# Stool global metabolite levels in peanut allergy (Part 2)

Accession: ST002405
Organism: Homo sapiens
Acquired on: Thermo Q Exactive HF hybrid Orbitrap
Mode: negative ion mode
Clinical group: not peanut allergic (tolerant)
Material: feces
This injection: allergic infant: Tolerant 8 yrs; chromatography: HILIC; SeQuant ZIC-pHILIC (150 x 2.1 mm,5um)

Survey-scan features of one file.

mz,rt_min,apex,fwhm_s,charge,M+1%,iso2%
437.328,3.53,1.2e5,8,-,-,-
169.105,3.56,3.2e5,6,-,-,-
178.442,3.56,3.2e5,8,-,-,-
190.110,3.56,3.2e5,11,-,-,-
511.327,3.56,3.1e5,13,-,-,-
395.244,3.56,3.1e5,10,-,-,-
163.095,3.56,3.0e5,6,-,-,-
369.228,3.56,2.9e5,11,-,-,-
397.169,3.56,2.9e5,10,-,-,-
243.160,3.56,2.8e5,11,-,-,-
307.166,3.56,2.8e5,13,-,-,-
271.155,3.56,2.7e5,16,-,-,-
170.094,3.56,2.7e5,9,-,-,-
299.186,3.56,2.7e5,11,-,-,-
156.097,3.56,2.7e5,6,-,-,-
177.120,3.56,2.6e5,28,-,-,-
212.123,3.56,2.6e5,15,-,-,-
213.131,3.56,2.6e5,10,-,-,-
237.088,3.56,2.5e5,8,-,-,-
386.718,3.56,2.5e5,10,-,-,-
177.102,3.56,2.5e5,11,-,-,-
168.097,3.56,2.3e5,6,-,-,-
387.239,3.56,2.3e5,13,-,-,-
240.136,3.56,2.2e5,12,-,-,-
411.238,3.56,2.2e5,10,-,-,-
413.254,3.56,2.2e5,9,-,-,-
361.223,3.56,2.1e5,8,-,-,-
400.224,3.56,2.1e5,8,-,-,-
231.131,3.56,2.1e5,25,-,-,-
643.333,3.56,2.1e5,9,-,-,-
285.170,3.56,2.1e5,16,-,-,-
203.128,3.56,2.0e5,12,-,-,-
211.115,3.56,2.0e5,8,-,-,-
283.119,3.56,2.0e5,14,-,-,-
236.092,3.56,1.9e5,10,-,-,-
283.155,3.56,1.9e5,13,-,-,-
161.089,3.56,1.9e5,8,-,-,-
393.228,3.56,1.8e5,13,-,-,-
393.196,3.56,1.8e5,16,-,-,-
271.191,3.56,1.8e5,18,-,-,-
230.139,3.56,1.7e5,6,-,-,-
155.089,3.56,1.7e5,6,-,-,-
254.072,3.56,1.7e5,9,-,-,-
243.124,3.56,1.7e5,11,-,-,-
261.160,3.56,1.7e5,18,-,-,-
282.184,3.56,1.7e5,43,-,-,-
335.161,3.56,1.6e5,14,-,-,-
135.044,3.56,1.6e5,6,-,-,-
221.129,3.56,1.5e5,18,-,-,-
385.223,3.56,1.5e5,16,-,-,-
437.254,3.56,1.5e5,13,-,-,-
371.229,3.56,1.5e5,9,-,-,-
319.130,3.56,1.5e5,10,-,-,-
271.109,3.56,1.5e5,22,-,-,-
415.270,3.56,1.5e5,11,-,-,-
311.150,3.56,1.4e5,13,-,-,-
409.260,3.56,1.4e5,22,-,-,-
234.136,3.56,1.4e5,11,-,-,-
240.611,3.56,1.4e5,6,-,-,-
287.104,3.56,1.4e5,15,-,-,-
257.151,3.56,1.4e5,20,-,-,-
339.217,3.56,1.4e5,9,-,-,-
241.108,3.56,1.2e5,8,-,-,-
287.187,3.56,1.2e5,11,-,-,-
265.120,3.56,1.2e5,22,-,-,-
290.103,3.56,1.1e5,8,-,-,-
457.280,3.56,9.5e4,13,-,-,-
234.629,3.59,3.1e5,10,-,-,-
251.129,3.59,3.0e5,19,-,-,-
341.196,3.59,2.1e5,25,-,-,-
182.000,3.59,2.1e5,11,-,-,-
185.129,3.59,1.7e5,14,-,-,-
193.050,3.59,1.6e5,13,-,-,-
257.139,3.59,1.5e5,11,-,-,-
357.192,3.59,1.5e5,8,-,-,-
121.076,3.59,1.3e5,8,-,-,-
313.166,3.59,1.3e5,9,-,-,-
201.113,3.59,1.2e5,35,-,-,-
216.124,3.63,1.8e5,28,-,-,-
156.102,3.63,1.4e5,11,-,-,-
271.119,3.63,1.4e5,14,-,-,-
112.997,3.63,1.1e5,10,-,-,-
212.092,3.63,9.6e4,21,-,-,-
391.199,3.63,8.6e4,6,-,-,-
113.270,3.65,1.7e5,14,-,-,-
150.097,3.69,2.7e5,13,-,-,-
147.044,3.69,2.5e5,8,-,-,-
331.119,3.69,2.0e5,17,-,-,-
171.102,3.69,1.9e5,15,-,-,-
237.125,3.69,1.4e5,13,-,-,-
100.984,3.69,1.4e5,12,-,-,-
150.055,3.69,1.2e5,10,-,-,-
300.088,3.69,1.1e5,22,-,-,-
344.114,3.69,8.5e4,15,-,-,-
131.086,3.69,6.6e4,18,-,-,-
127.076,3.71,3.0e5,17,-,-,-
224.092,3.71,2.1e5,24,-,-,-
223.108,3.71,1.7e5,36,-,-,-
119.049,3.71,1.6e5,12,-,-,-
130.087,3.71,1.5e5,17,-,-,-
192.066,3.71,1.5e5,23,-,-,-
183.066,3.71,1.4e5,7,-,-,-
252.088,3.71,7.5e4,12,-,-,-
160.427,3.71,7.1e4,21,-,-,-
239.092,3.71,6.4e4,10,-,-,-
300.347,3.71,5.5e4,5,-,-,-
250.108,3.73,2.9e5,27,-,-,-
101.078,3.73,2.7e5,5,-,-,-
150.097,3.73,2.4e5,14,-,-,-
271.136,3.73,1.3e5,21,-,-,-
116.071,3.73,9.2e4,12,-,-,-
183.113,3.73,7.7e4,13,-,-,-
98.024,3.73,6.5e4,6,-,-,-
301.166,3.73,5.3e4,11,-,-,-
193.086,3.76,3.2e5,19,-,-,-
352.177,3.76,9.4e4,7,-,-,-
197.118,3.76,9.2e4,7,-,-,-
137.024,3.76,6.3e4,14,-,-,-
161.089,3.76,5.4e4,12,-,-,-
234.611,3.78,3.3e5,34,2,26,-
137.060,3.78,2.9e5,14,-,-,-
127.076,3.78,2.6e5,25,-,-,-
119.050,3.78,1.3e5,14,-,-,-
283.097,3.78,1.2e5,16,-,-,-
151.039,3.78,1.2e5,21,-,-,-
343.199,3.78,8.6e4,17,-,-,-
106.040,3.78,7.6e4,4,-,-,-
160.076,3.78,6.1e4,10,-,-,-
234.169,3.78,5.8e4,37,-,-,-
107.879,3.78,5.1e4,25,-,-,-
86.364,3.78,4.6e4,34,-,-,-
147.045,3.80,2.9e5,24,-,-,-
305.120,3.80,2.2e5,19,-,-,-
123.044,3.80,1.1e5,16,-,-,-
287.150,3.80,6.2e4,34,-,-,-
187.061,3.82,2.6e5,28,-,-,-
100.985,3.82,2.0e5,16,-,-,-
157.123,3.82,1.8e5,13,-,-,-
130.087,3.82,1.5e5,21,-,-,-
174.055,3.82,8.7e4,10,-,-,-
254.073,3.82,7.3e4,6,-,-,-
151.004,3.82,7.3e4,14,-,-,-
114.055,3.82,6.9e4,15,-,-,-
226.017,3.82,6.6e4,6,-,-,-
207.086,3.84,2.6e5,34,-,-,-
183.066,3.84,1.2e5,15,-,-,-
470.230,3.86,1.7e5,34,-,-,-
73.028,3.86,9.9e4,27,-,-,-
249.088,3.86,7.3e4,23,-,-,-
235.170,3.86,6.2e4,18,-,-,-
111.019,3.86,6.1e4,39,-,-,-
168.060,3.86,6.1e4,7,-,-,-
165.018,3.88,3.2e5,8,-,-,-
297.172,3.88,1.8e5,12,-,-,-
146.024,3.88,1.8e5,13,-,-,-
171.066,3.88,9.9e4,11,-,-,-
147.011,3.88,8.7e4,15,-,-,-
131.089,3.88,5.4e4,5,-,-,-
166.054,3.90,1.8e5,18,-,-,-
85.065,3.90,1.7e5,16,-,-,-
248.104,3.90,1.3e5,27,-,-,-
173.081,3.90,1.1e5,16,-,-,-
138.019,3.90,1.0e5,12,-,-,-
237.060,3.90,7.4e4,9,-,-,-
123.901,3.90,7.2e4,8,-,-,-
339.105,3.90,6.9e4,12,-,-,-
281.249,3.90,6.5e4,11,-,-,-
262.072,3.93,1.6e5,25,-,-,-
157.123,3.93,1.6e5,11,-,-,-
163.104,3.93,1.0e5,6,-,-,-
159.085,3.93,9.1e4,16,-,-,-
183.102,3.93,8.9e4,11,-,-,-
247.112,3.93,8.4e4,7,-,-,-
88.039,3.93,8.3e4,10,-,-,-
240.087,3.93,6.7e4,25,-,-,-
208.061,3.95,1.3e5,35,-,-,-
253.072,3.95,7.3e4,13,-,-,-
235.061,3.95,6.4e4,28,-,-,-
103.065,3.97,2.5e5,11,-,-,-
143.107,3.97,1.6e5,19,-,-,-
153.031,3.97,1.4e5,12,-,-,-
208.010,3.97,9.1e4,12,-,-,-
93.018,3.97,7.7e4,7,-,-,-
107.880,3.97,5.9e4,36,-,-,-
192.050,4.00,1.2e5,7,-,-,-
271.109,4.00,8.8e4,13,-,-,-
96.228,4.00,6.4e4,15,-,-,-
211.061,4.00,6.4e4,10,-,-,-
100.819,4.02,2.5e5,11,-,-,-
129.055,4.02,2.2e5,12,-,-,-
144.975,4.02,2.2e5,13,-,-,-
233.093,4.02,1.1e5,24,-,-,-
175.097,4.02,9.5e4,15,-,-,-
172.990,4.02,9.0e4,8,-,-,-
269.103,4.02,8.5e4,19,-,-,-
167.062,4.02,7.4e4,8,-,-,-
269.067,4.02,7.2e4,8,-,-,-
127.076,4.04,2.1e5,9,-,-,-
169.098,4.04,9.4e4,15,-,-,-
179.057,4.04,8.4e4,25,-,-,-
293.114,4.04,7.0e4,14,-,-,-
133.075,4.06,1.4e5,16,-,-,-
219.131,4.06,1.1e5,12,-,-,-
150.097,4.06,1.1e5,4,-,-,-
209.093,4.06,1.0e5,27,-,-,-
291.144,4.08,1.7e5,11,-,-,-
165.092,4.08,1.5e5,13,-,-,-
90.970,4.08,1.5e5,8,-,-,-
306.135,4.08,9.9e4,24,-,-,-
85.065,4.08,8.5e4,9,-,-,-
198.081,4.08,6.6e4,13,-,-,-
471.233,4.08,4.5e4,23,-,-,-
146.423,4.08,4.3e4,21,-,-,-
225.040,4.10,1.5e5,15,-,-,-
241.119,4.10,1.2e5,16,-,-,-
183.066,4.10,1.2e5,12,-,-,-
116.071,4.10,1.1e5,11,-,-,-
247.118,4.10,1.0e5,16,-,-,-
100.838,4.10,8.2e4,16,-,-,-
155.090,4.10,8.1e4,7,-,-,-
96.223,4.10,6.3e4,8,-,-,-
115.076,4.12,2.6e5,8,-,-,-
144.975,4.12,1.9e5,9,-,-,-
483.333,4.12,8.4e4,8,-,-,-
293.151,4.15,2.4e5,65,-,-,-
132.045,4.15,2.2e5,12,-,-,-
135.072,4.15,2.2e5,25,-,-,-
91.070,4.15,1.9e5,25,-,-,-
199.108,4.15,8.3e4,26,-,-,-
453.322,4.15,8.1e4,13,-,-,-
243.160,4.15,7.9e4,6,-,-,-
219.077,4.15,4.5e4,50,-,-,-
130.087,4.17,1.6e5,17,-,-,-
103.066,4.17,1.4e5,16,-,-,-
98.024,4.17,9.7e4,11,-,-,-
151.039,4.17,8.5e4,9,-,-,-
185.118,4.20,9.3e4,8,-,-,-
194.049,4.20,5.6e4,26,-,-,-
107.882,4.20,4.4e4,30,-,-,-
165.979,4.22,2.4e5,6,-,-,-
241.073,4.22,2.2e5,18,-,-,-
224.093,4.22,1.9e5,26,-,-,-
229.119,4.22,1.3e5,16,-,-,-
201.113,4.22,8.9e4,10,-,-,-
106.040,4.22,4.4e4,15,-,-,-
332.162,4.22,4.4e4,43,-,-,-
303.135,4.22,4.4e4,13,-,-,-
180.015,4.24,2.4e5,28,-,-,-
166.054,4.24,2.0e5,33,-,-,-
151.023,4.24,1.3e5,9,-,-,-
138.019,4.24,1.3e5,10,-,-,-
203.128,4.24,1.2e5,19,-,-,-
173.101,4.24,1.1e5,5,-,-,-
96.969,4.24,9.5e4,17,-,-,-
256.092,4.24,7.3e4,10,-,-,-
199.061,4.26,2.1e5,43,-,-,-
188.002,4.26,1.9e5,14,-,-,-
248.104,4.26,9.8e4,19,-,-,-
190.007,4.26,8.9e4,44,-,-,-
121.028,4.28,1.3e5,5,-,-,-
206.078,4.28,1.2e5,7,-,-,-
329.089,4.28,1.1e5,14,-,-,-
265.119,4.28,1.1e5,8,-,-,-
316.127,4.28,1.0e5,17,-,-,-
271.155,4.28,1.0e5,7,-,-,-
217.108,4.28,9.7e4,5,-,-,-
180.016,4.30,2.5e5,23,-,-,-
144.975,4.30,1.9e5,13,-,-,-
126.001,4.30,1.4e5,9,-,-,-
325.140,4.30,1.4e5,15,-,-,-
359.125,4.30,1.4e5,10,-,-,-
235.108,4.30,1.2e5,7,-,-,-
90.970,4.30,1.0e5,7,-,-,-
220.179,4.30,1.0e5,7,-,-,-
216.143,4.30,7.6e4,6,-,-,-
215.140,4.32,2.9e5,60,-,-,-
101.282,4.32,1.3e5,24,-,-,-
148.995,4.32,1.2e5,21,-,-,-
219.131,4.32,8.8e4,11,-,-,-
154.998,4.32,8.5e4,7,-,-,-
199.170,4.32,8.0e4,26,-,-,-
151.023,4.34,2.5e5,17,-,-,-
192.050,4.34,2.4e5,44,-,-,-
153.032,4.34,1.8e5,29,-,-,-
143.107,4.34,1.7e5,25,-,-,-
241.119,4.34,1.4e5,45,-,-,-
267.099,4.34,1.3e5,29,-,-,-
87.044,4.34,1.1e5,6,-,-,-
100.838,4.34,1.1e5,12,-,-,-
346.093,4.34,1.1e5,10,-,-,-
96.232,4.34,8.3e4,9,-,-,-
321.109,4.34,8.3e4,6,-,-,-
233.154,4.34,6.9e4,11,-,-,-
91.038,4.36,2.2e5,23,-,-,-
169.991,4.36,1.3e5,13,-,-,-
85.028,4.36,8.1e4,11,-,-,-
94.029,4.36,7.0e4,12,-,-,-
93.034,4.38,3.1e5,29,-,-,-
138.019,4.38,1.7e5,24,-,-,-
157.123,4.38,1.6e5,24,-,-,-
283.264,4.38,1.5e5,5,-,-,-
171.102,4.38,1.4e5,15,-,-,-
189.030,4.38,1.1e5,12,-,-,-
261.124,4.38,6.8e4,17,-,-,-
125.035,4.40,2.8e5,8,-,-,-
149.060,4.40,2.1e5,22,-,-,-
115.076,4.40,1.8e5,20,-,-,-
287.078,4.40,1.6e5,30,-,-,-
107.049,4.40,9.0e4,7,-,-,-
96.226,4.40,7.3e4,10,-,-,-
373.140,4.40,7.1e4,17,-,-,-
91.070,4.43,1.9e5,28,-,-,-
187.061,4.43,5.4e4,8,-,-,-
171.029,4.45,7.5e4,10,-,-,-
159.085,4.45,7.5e4,11,-,-,-
135.073,4.47,2.4e5,28,-,-,-
135.017,4.47,1.9e5,10,-,-,-
316.187,4.47,1.4e5,12,-,-,-
246.099,4.47,9.2e4,7,-,-,-
164.899,4.47,8.7e4,11,-,-,-
86.364,4.47,8.1e4,23,-,-,-
77.942,4.47,7.8e4,10,-,-,-
184.482,4.47,5.5e4,16,-,-,-
144.065,4.47,5.1e4,5,-,-,-
121.786,4.47,4.8e4,13,-,-,-
227.103,4.49,1.5e5,27,-,-,-
305.168,4.49,1.1e5,5,-,-,-
316.127,4.49,1.1e5,9,-,-,-
220.178,4.49,8.7e4,9,-,-,-
369.228,4.49,7.4e4,12,-,-,-
194.045,4.51,2.8e5,34,-,-,-
101.049,4.51,2.1e5,6,-,-,-
234.088,4.51,2.1e5,60,-,-,-
227.140,4.51,2.0e5,29,-,-,-
162.902,4.51,1.8e5,7,-,-,-
229.081,4.51,1.7e5,44,-,-,-
230.139,4.51,1.1e5,12,-,-,-
346.093,4.51,1.1e5,21,1,30,-
227.056,4.51,1.1e5,17,-,-,-
186.076,4.51,9.8e4,8,-,-,-
209.082,4.51,9.5e4,35,-,-,-
164.900,4.51,9.4e4,11,-,-,-
255.160,4.51,8.3e4,5,-,-,-
127.039,4.51,8.0e4,10,-,-,-
169.098,4.51,7.7e4,21,-,-,-
225.076,4.51,7.6e4,16,-,-,-
254.072,4.51,7.5e4,11,-,-,-
153.032,4.53,1.9e5,10,-,-,-
265.119,4.53,1.2e5,36,-,-,-
100.838,4.53,9.9e4,8,-,-,-
319.129,4.53,7.1e4,8,-,-,-
215.092,4.53,6.8e4,9,-,-,-
319.166,4.53,6.7e4,7,-,-,-
113.035,4.53,6.5e4,14,-,-,-
245.093,4.55,1.2e5,29,-,-,-
190.101,4.55,1.0e5,15,-,-,-
243.088,4.55,7.1e4,6,-,-,-
300.135,4.55,6.9e4,13,-,-,-
137.024,4.55,6.3e4,10,-,-,-
195.077,4.55,5.6e4,40,-,-,-
135.073,4.57,1.1e5,17,-,-,-
269.045,4.57,9.0e4,10,-,-,-
91.071,4.57,8.9e4,12,-,-,-
116.934,4.57,8.9e4,6,-,-,-
123.901,4.57,8.9e4,7,-,-,-
90.970,4.57,7.5e4,10,-,-,-
198.022,4.57,6.5e4,6,-,-,-
235.113,4.57,6.3e4,25,-,-,-
150.027,4.57,5.5e4,11,-,-,-
172.110,4.59,2.5e5,12,-,-,-
173.045,4.59,2.4e5,16,-,-,-
154.087,4.59,1.7e5,26,-,-,-
189.030,4.59,1.2e5,7,-,-,-
170.081,4.59,1.1e5,30,-,-,-
103.067,4.59,9.0e4,7,-,-,-
242.103,4.59,8.9e4,9,-,-,-
181.050,4.59,8.7e4,13,-,-,-
190.102,4.59,7.9e4,31,-,-,-
189.095,4.59,7.7e4,6,-,-,-
157.050,4.59,7.6e4,6,-,-,-
185.117,4.59,6.5e4,18,-,-,-
210.077,4.61,2.2e5,48,-,-,-
303.153,4.61,1.7e5,15,2,36,-
321.145,4.61,1.7e5,27,-,-,-
343.199,4.61,1.2e5,23,-,-,-
107.049,4.61,1.0e5,16,-,-,-
141.019,4.61,9.8e4,12,-,-,-
119.059,4.61,9.6e4,14,-,-,-
212.092,4.61,8.8e4,6,-,-,-
116.071,4.61,8.2e4,14,-,-,-
285.073,4.61,8.0e4,16,-,-,-
166.051,4.61,7.7e4,6,-,-,-
161.045,4.61,6.7e4,19,-,-,-
167.046,4.61,6.6e4,17,-,-,-
165.091,4.61,6.3e4,10,-,-,-
332.114,4.61,6.2e4,5,-,-,-
107.883,4.61,6.2e4,10,-,-,-
607.314,4.61,6.0e4,22,1,43,-
129.091,4.61,5.4e4,11,-,-,-
144.975,4.63,1.8e5,24,-,-,-
